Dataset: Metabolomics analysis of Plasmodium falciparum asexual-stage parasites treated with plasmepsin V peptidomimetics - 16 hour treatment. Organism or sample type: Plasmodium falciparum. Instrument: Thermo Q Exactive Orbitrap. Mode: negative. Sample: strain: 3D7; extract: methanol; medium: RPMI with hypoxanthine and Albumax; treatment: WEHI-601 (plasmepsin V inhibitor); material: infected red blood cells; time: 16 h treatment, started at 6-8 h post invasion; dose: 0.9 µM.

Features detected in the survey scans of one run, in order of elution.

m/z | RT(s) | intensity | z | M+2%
899.049 | 636 | 9.1e4 | - | -
590.052 | 636 | 6.8e4 | - | -
685.528 | 636 | 6.3e4 | - | -
565.976 | 637 | 1.7e5 | - | -
837.052 | 637 | 1.3e5 | - | -
788.897 | 637 | 1.2e5 | - | -
713.476 | 637 | 7.8e4 | - | -
618.958 | 637 | 7.5e4 | - | -
116.935 | 637 | 7.2e4 | - | -
250.940 | 637 | 6.4e4 | - | -
682.933 | 638 | 2.0e5 | - | -
766.917 | 638 | 1.6e5 | - | -
638.968 | 638 | 1.3e5 | - | -
472.005 | 638 | 9.3e4 | - | -
523.984 | 638 | 8.4e4 | - | -
456.434 | 638 | 6.1e4 | - | -
129.092 | 638 | 5.0e4 | - | -
435.935 | 639 | 1.6e5 | - | -
512.993 | 639 | 9.1e4 | - | -
744.931 | 639 | 7.2e4 | - | -
477.927 | 639 | 5.9e4 | - | -
649.955 | 639 | 5.3e4 | - | -
577.468 | 639 | 5.2e4 | - | -
489.419 | 640 | 6.9e4 | - | -
569.265 | 640 | 6.7e4 | - | -
634.181 | 640 | 6.2e4 | - | -
761.483 | 640 | 5.1e4 | - | -
427.129 | 640 | 4.9e4 | - | -
102.990 | 640 | 4.8e4 | - | -
490.306 | 640 | 4.5e4 | - | -
455.931 | 641 | 2.4e5 | - | -
519.918 | 641 | 6.8e4 | - | -
190.944 | 641 | 5.6e4 | - | -
700.849 | 642 | 5.9e4 | - | -
144.030 | 642 | 5.4e4 | - | -
207.954 | 642 | 5.2e4 | - | -
570.170 | 642 | 4.8e4 | - | -
753.831 | 643 | 7.1e4 | - | -
354.171 | 643 | 5.4e4 | - | -
512.473 | 643 | 5.2e4 | - | -
185.972 | 643 | 4.7e4 | - | -
146.046 | 646 | 1.8e5 | - | -
145.979 | 646 | 6.6e4 | - | -
272.922 | 646 | 2.7e5 | - | -
411.983 | 646 | 8.7e4 | - | -
105.936 | 646 | 6.4e4 | - | -
762.317 | 646 | 5.0e4 | - | -
517.947 | 646 | 4.5e4 | - | -
116.072 | 647 | 1.0e5 | - | -
229.935 | 647 | 8.1e4 | - | -
391.439 | 647 | 7.5e4 | - | -
447.981 | 647 | 6.3e4 | - | -
424.425 | 647 | 5.9e4 | - | -
623.913 | 647 | 5.5e4 | - | -
656.353 | 647 | 5.4e4 | - | -
230.936 | 647 | 5.3e4 | - | -
136.040 | 647 | 5.0e4 | - | -
652.788 | 648 | 1.6e5 | - | -
553.945 | 648 | 1.1e5 | - | -
335.900 | 648 | 8.7e4 | - | -
593.938 | 648 | 7.5e4 | - | -
444.420 | 648 | 6.6e4 | - | -
709.335 | 648 | 5.0e4 | - | -
283.164 | 649 | 1.5e5 | - | -
758.754 | 649 | 9.3e4 | - | -
487.973 | 649 | 9.2e4 | - | -
659.910 | 649 | 8.2e4 | - | -
119.035 | 650 | 9.4e4 | - | -
215.065 | 650 | 6.4e4 | - | -
346.011 | 650 | 4.7e4 | - | -
382.173 | 651 | 9.4e4 | 1 | -
368.885 | 652 | 7.2e4 | - | -
689.337 | 652 | 6.9e4 | - | -
621.817 | 653 | 5.8e4 | - | -
146.966 | 654 | 1.1e5 | - | -
245.114 | 654 | 5.7e4 | - | -
402.872 | 655 | 7.9e4 | - | -
780.764 | 655 | 4.9e4 | - | -
288.157 | 656 | 1.4e5 | - | -
176.002 | 656 | 1.1e5 | - | -
348.889 | 656 | 7.9e4 | - | -
507.835 | 656 | 6.9e4 | - | -
96.970 | 656 | 5.4e4 | - | -
1116.639 | 656 | 4.9e4 | - | -
442.863 | 656 | 4.6e4 | - | -
579.812 | 657 | 1.9e5 | - | -
1036.656 | 657 | 1.4e5 | - | -
654.790 | 657 | 9.4e4 | - | -
1098.658 | 657 | 7.1e4 | - | -
101.981 | 657 | 5.5e4 | - | -
344.878 | 657 | 4.7e4 | - | -
950.691 | 657 | 4.5e4 | - | -
685.779 | 658 | 1.5e5 | - | -
221.082 | 658 | 8.4e4 | - | -
368.384 | 659 | 1.1e5 | - | -
453.850 | 659 | 1.0e5 | - | -
877.709 | 659 | 7.1e4 | - | -
559.815 | 660 | 2.1e5 | 1 | -
462.869 | 660 | 1.0e5 | - | -
613.801 | 660 | 1.0e5 | 1 | -
802.745 | 660 | 1.0e5 | - | -
791.743 | 660 | 8.6e4 | - | -
897.709 | 660 | 7.4e4 | - | -
246.942 | 660 | 6.2e4 | - | -
295.406 | 660 | 6.0e4 | - | -
674.799 | 660 | 5.5e4 | - | -
495.842 | 660 | 4.7e4 | - | -
705.800 | 660 | 4.6e4 | - | -
348.388 | 661 | 1.5e5 | - | -
314.900 | 661 | 1.3e5 | - | -
590.815 | 661 | 1.1e5 | - | -
568.834 | 661 | 8.2e4 | - | -
696.780 | 661 | 6.8e4 | - | -
537.832 | 661 | 6.4e4 | - | -
601.806 | 661 | 6.1e4 | - | -
931.694 | 661 | 5.6e4 | 1 | -
515.850 | 661 | 5.0e4 | - | -
719.766 | 661 | 5.0e4 | - | -
707.772 | 661 | 4.6e4 | - | -
378.886 | 662 | 2.6e5 | - | -
389.877 | 662 | 1.7e5 | - | -
665.780 | 662 | 1.7e5 | 1 | -
632.795 | 662 | 1.4e5 | - | -
440.887 | 662 | 1.2e5 | - | -
771.746 | 662 | 1.1e5 | - | -
526.831 | 662 | 1.0e5 | - | -
473.860 | 662 | 7.1e4 | - | -
886.727 | 662 | 4.6e4 | - | -
1014.675 | 663 | 1.7e5 | 1 | -
908.710 | 663 | 1.4e5 | - | -
401.370 | 663 | 1.2e5 | - | -
738.760 | 663 | 1.2e5 | - | -
784.152 | 663 | 5.1e4 | - | -
336.898 | 664 | 8.1e4 | - | -
613.299 | 664 | 4.7e4 | - | -
844.727 | 665 | 7.7e4 | - | -
179.056 | 665 | 5.0e4 | - | -
431.869 | 666 | 8.5e4 | - | -
970.687 | 666 | 7.0e4 | - | -
171.066 | 666 | 5.8e4 | - | -
983.673 | 667 | 5.6e4 | - | -
571.901 | 668 | 9.9e4 | - | -
665.332 | 669 | 4.5e4 | - | -
465.937 | 670 | 9.4e4 | - | -
505.929 | 670 | 7.2e4 | - | -
232.026 | 671 | 2.9e5 | - | -
319.077 | 672 | 9.1e4 | - | -
677.868 | 672 | 5.5e4 | - | -
698.315 | 672 | 4.5e4 | - | -
399.965 | 672 | 4.5e4 | - | -
204.087 | 674 | 1.6e5 | - | -
577.328 | 674 | 8.9e4 | 1 | -
363.120 | 674 | 7.2e4 | 1 | -
438.927 | 675 | 1.1e5 | - | -
265.057 | 675 | 1.1e5 | - | -
436.993 | 675 | 9.4e4 | - | -
542.957 | 675 | 9.1e4 | - | -
225.065 | 676 | 2.4e5 | 1 | -
648.922 | 676 | 4.5e4 | - | -
232.083 | 677 | 2.1e5 | - | -
356.904 | 677 | 1.4e5 | - | -
385.945 | 678 | 1.3e5 | 2 | -
331.029 | 678 | 9.8e4 | - | -
524.896 | 678 | 5.9e4 | - | -
418.931 | 679 | 1.2e5 | - | -
471.913 | 679 | 8.9e4 | - | -
365.949 | 679 | 8.2e4 | - | -
476.986 | 679 | 6.7e4 | - | -
371.022 | 681 | 8.3e4 | - | -
582.949 | 681 | 4.6e4 | - | -
256.236 | 682 | 5.0e4 | - | -
423.152 | 683 | 5.1e4 | - | -
249.055 | 684 | 5.2e4 | - | -
185.093 | 685 | 1.2e5 | - | -
170.997 | 685 | 8.7e4 | - | -
116.929 | 686 | 1.9e5 | - | -
215.104 | 688 | 9.3e4 | - | -
203.103 | 688 | 6.6e4 | - | -
417.859 | 690 | 4.9e4 | - | -
355.873 | 692 | 6.4e4 | - | -
408.855 | 692 | 5.5e4 | - | -
629.905 | 693 | 5.4e4 | - | -
224.166 | 694 | 8.3e4 | - | -
210.081 | 694 | 5.6e4 | - | -
196.109 | 695 | 2.4e5 | 1 | -
137.036 | 695 | 1.1e5 | - | -
344.878 | 695 | 7.2e4 | - | -
364.874 | 695 | 6.9e4 | - | -
408.038 | 696 | 6.1e4 | - | -
397.860 | 696 | 5.4e4 | - | -
93.046 | 696 | 5.0e4 | - | -
280.092 | 696 | 5.0e4 | - | -
109.041 | 696 | 4.8e4 | - | -
163.061 | 697 | 1.4e5 | - | -
302.074 | 697 | 8.7e4 | - | -
483.947 | 697 | 8.6e4 | - | -
589.912 | 697 | 8.2e4 | - | -
514.003 | 697 | 4.9e4 | - | -
291.895 | 698 | 7.0e4 | - | -
189.088 | 699 | 6.2e4 | - | -
311.892 | 699 | 4.8e4 | - | -
222.098 | 700 | 2.8e5 | 1 | -
350.103 | 700 | 7.4e4 | - | -
611.957 | 701 | 8.4e4 | - | -
115.077 | 702 | 4.8e4 | - | -
227.167 | 704 | 5.0e4 | - | -
375.869 | 705 | 5.1e4 | - | -
220.083 | 707 | 2.1e5 | - | -
119.035 | 707 | 2.0e5 | - | -
167.058 | 707 | 1.2e5 | - | -
416.842 | 707 | 8.4e4 | - | -
527.973 | 707 | 4.9e4 | - | -
695.940 | 707 | 4.5e4 | - | -
589.974 | 708 | 4.5e4 | - | -
100.040 | 709 | 6.7e4 | - | -
340.001 | 710 | 4.8e4 | - | -
126.905 | 711 | 5.2e4 | - | -
211.084 | 711 | 5.0e4 | - | -
128.072 | 712 | 1.3e5 | - | -
523.940 | 712 | 4.8e4 | - | -
500.820 | 713 | 4.6e4 | - | -
551.929 | 713 | 4.5e4 | - | -
394.851 | 714 | 5.2e4 | - | -
254.067 | 715 | 1.0e5 | 1 | -
101.024 | 715 | 7.6e4 | - | -
253.087 | 717 | 6.2e4 | - | -
484.009 | 717 | 4.5e4 | - | -
377.983 | 721 | 1.7e5 | - | -
105.019 | 721 | 1.0e5 | - | -
201.125 | 722 | 1.6e5 | 1 | -
473.957 | 722 | 4.8e4 | - | -
156.064 | 723 | 9.3e4 | - | -
539.930 | 724 | 5.9e4 | - | -
522.806 | 724 | 4.7e4 | - | -
245.114 | 725 | 1.0e5 | - | -
200.056 | 725 | 9.3e4 | - | -
255.133 | 725 | 4.9e4 | - | -
417.976 | 726 | 1.1e5 | - | -
169.012 | 726 | 6.0e4 | - | -
112.986 | 727 | 5.0e4 | - | -
209.067 | 728 | 8.0e4 | - | -
505.991 | 728 | 6.9e4 | - | -
199.023 | 729 | 1.6e5 | - | -
398.131 | 730 | 6.6e4 | - | -
453.335 | 731 | 1.9e5 | - | -
224.056 | 731 | 1.6e5 | 1 | -
629.379 | 732 | 1.1e5 | 1 | -
129.019 | 733 | 9.0e4 | - | -
139.040 | 734 | 7.1e4 | - | -
179.045 | 734 | 6.6e4 | - | -
115.004 | 734 | 6.3e4 | - | -
356.001 | 734 | 5.7e4 | - | -
577.905 | 735 | 6.9e4 | - | -
154.049 | 736 | 9.6e4 | - | -
643.879 | 736 | 5.8e4 | - | -
198.039 | 738 | 9.2e4 | - | -
244.020 | 738 | 4.7e4 | - | -
537.913 | 739 | 1.4e5 | 1 | -
471.942 | 739 | 1.3e5 | 1 | -
222.039 | 739 | 1.2e5 | 1 | -
260.013 | 739 | 7.0e4 | - | -
568.995 | 739 | 4.5e4 | - | -
365.977 | 739 | 1.7e5 | - | -
566.393 | 739 | 6.6e4 | 1 | -
325.985 | 740 | 2.3e5 | 1 | -
251.101 | 740 | 1.3e5 | 1 | -
128.035 | 740 | 8.4e4 | - | -
409.968 | 740 | 5.8e4 | - | -
334.052 | 740 | 5.2e4 | - | -
289.141 | 740 | 4.7e4 | - | -
431.949 | 741 | 1.9e5 | 1 | -
569.265 | 741 | 1.2e5 | - | -
250.037 | 743 | 1.9e5 | - | -
206.047 | 744 | 2.1e5 | - | -
316.045 | 744 | 6.0e4 | - | -
237.081 | 744 | 4.8e4 | 1 | -
312.011 | 745 | 2.1e5 | - | -
290.029 | 745 | 1.5e5 | - | -
350.870 | 747 | 6.9e4 | - | -
309.034 | 747 | 5.2e4 | - | -
158.944 | 747 | 4.7e4 | - | -
264.909 | 747 | 4.5e4 | - | -
111.020 | 748 | 1.4e5 | - | -
260.114 | 748 | 1.2e5 | 1 | -
272.019 | 748 | 8.1e4 | - | -
117.019 | 749 | 4.7e4 | - | -
342.077 | 750 | 1.4e5 | 1 | -
328.879 | 750 | 6.9e4 | - | -
310.878 | 751 | 9.5e4 | - | -
224.916 | 751 | 6.4e4 | - | -
262.907 | 752 | 5.3e4 | - | -
253.087 | 753 | 1.8e5 | - | -
357.088 | 753 | 4.5e4 | - | -
168.050 | 754 | 9.7e4 | - | -
531.255 | 754 | 5.2e4 | 1 | -
220.119 | 756 | 9.3e4 | - | -
96.970 | 756 | 7.6e4 | - | -
519.941 | 756 | 7.2e4 | - | -
587.367 | 756 | 6.4e4 | 1 | -
222.098 | 757 | 1.8e5 | - | -
246.981 | 757 | 5.0e4 | - | -
245.043 | 758 | 1.3e5 | - | -
320.093 | 758 | 5.3e4 | - | -
572.080 | 759 | 6.4e4 | - | -
158.119 | 759 | 5.4e4 | - | -
225.000 | 759 | 4.8e4 | - | -
101.024 | 760 | 9.4e4 | - | -
472.089 | 760 | 6.0e4 | - | -
144.103 | 760 | 4.5e4 | - | -
151.061 | 761 | 1.4e5 | - | -
96.970 | 761 | 7.9e4 | - | -
453.970 | 762 | 9.4e4 | - | -
679.505 | 762 | 9.2e4 | - | -
199.001 | 762 | 7.9e4 | - | -
263.013 | 762 | 5.5e4 | - | -
348.006 | 763 | 2.6e5 | - | -
741.503 | 763 | 1.3e5 | 1 | -
533.050 | 763 | 7.3e4 | - | -
243.045 | 763 | 6.5e4 | - | -
347.159 | 763 | 6.3e4 | - | -
391.995 | 763 | 4.8e4 | - | -
413.977 | 764 | 1.7e5 | 1 | -
179.035 | 764 | 5.1e4 | - | -
435.119 | 764 | 4.5e4 | 1 | -
427.086 | 765 | 1.5e5 | - | -
359.120 | 765 | 7.4e4 | - | -
294.179 | 765 | 7.3e4 | - | -
631.394 | 766 | 2.7e5 | - | -
405.104 | 766 | 2.2e5 | 1 | -
632.401 | 766 | 1.9e5 | 1 | -
161.046 | 766 | 1.9e5 | 1 | -
382.112 | 766 | 1.0e5 | - | -
858.570 | 766 | 6.1e4 | 1 | -
617.356 | 766 | 6.0e4 | - | -
391.092 | 766 | 5.8e4 | - | -
857.563 | 766 | 5.3e4 | - | -
519.100 | 766 | 5.2e4 | - | -
511.068 | 766 | 4.5e4 | 1 | -
383.123 | 767 | 2.6e5 | 1 | -
391.155 | 767 | 1.4e5 | - | -
404.094 | 768 | 7.4e4 | - | -
212.057 | 768 | 6.2e4 | - | -
241.031 | 769 | 1.2e5 | - | -
413.137 | 769 | 1.1e5 | - | -
323.987 | 769 | 9.1e4 | - | -
258.015 | 769 | 7.9e4 | - | -
467.079 | 769 | 7.7e4 | - | -
179.073 | 769 | 7.1e4 | - | -
341.989 | 769 | 4.7e4 | - | -
218.023 | 770 | 7.1e4 | - | -
363.979 | 770 | 4.7e4 | - | -
436.039 | 770 | 4.5e4 | - | -
429.951 | 771 | 5.7e4 | - | -
761.482 | 771 | 4.8e4 | - | -
179.087 | 771 | 4.5e4 | - | -
179.030 | 772 | 5.8e4 | - | -
629.378 | 773 | 1.1e5 | 1 | -
119.050 | 773 | 5.1e4 | - | -
663.338 | 774 | 1.1e5 | 1 | -
232.983 | 775 | 1.9e5 | 1 | -
178.044 | 775 | 1.1e5 | - | -
364.119 | 776 | 8.4e4 | 1 | -
272.976 | 776 | 1.0e5 | - | -
179.084 | 776 | 4.8e4 | - | -
199.023 | 776 | 4.7e4 | - | -
87.009 | 777 | 1.4e5 | - | -
338.948 | 777 | 7.3e4 | - | -
328.878 | 777 | 5.5e4 | - | -
307.003 | 778 | 7.9e4 | - | -
263.038 | 778 | 4.9e4 | - | -
87.009 | 779 | 1.1e5 | - | -
236.078 | 781 | 1.5e5 | 1 | -
179.029 | 781 | 4.9e4 | - | -
176.057 | 782 | 7.1e4 | - | -
288.120 | 783 | 1.4e5 | - | -
418.035 | 783 | 7.8e4 | - | -
440.016 | 783 | 5.2e4 | - | -
312.070 | 785 | 2.8e5 | 1 | -
222.915 | 785 | 1.2e5 | - | -
334.052 | 785 | 1.2e5 | - | -
243.049 | 785 | 8.8e4 | - | -
263.077 | 785 | 8.1e4 | - | -
382.136 | 786 | 1.4e5 | 1 | -
366.079 | 786 | 5.7e4 | - | -
164.038 | 787 | 1.8e5 | - | -
281.088 | 787 | 1.2e5 | - | -
350.870 | 787 | 8.4e4 | - | -
344.097 | 787 | 5.5e4 | - | -
404.118 | 787 | 4.7e4 | - | -
227.079 | 789 | 7.1e4 | - | -
416.842 | 789 | 5.7e4 | - | -
352.082 | 790 | 7.6e4 | - | -
156.943 | 791 | 1.5e5 | - | -
90.971 | 791 | 5.5e4 | - | -
310.878 | 794 | 1.6e5 | - | -
244.906 | 795 | 2.7e5 | - | -
200.942 | 795 | 1.1e5 | - | -
326.852 | 795 | 6.9e4 | - | -
172.958 | 795 | 6.1e4 | - | -
333.050 | 795 | 5.6e4 | - | -
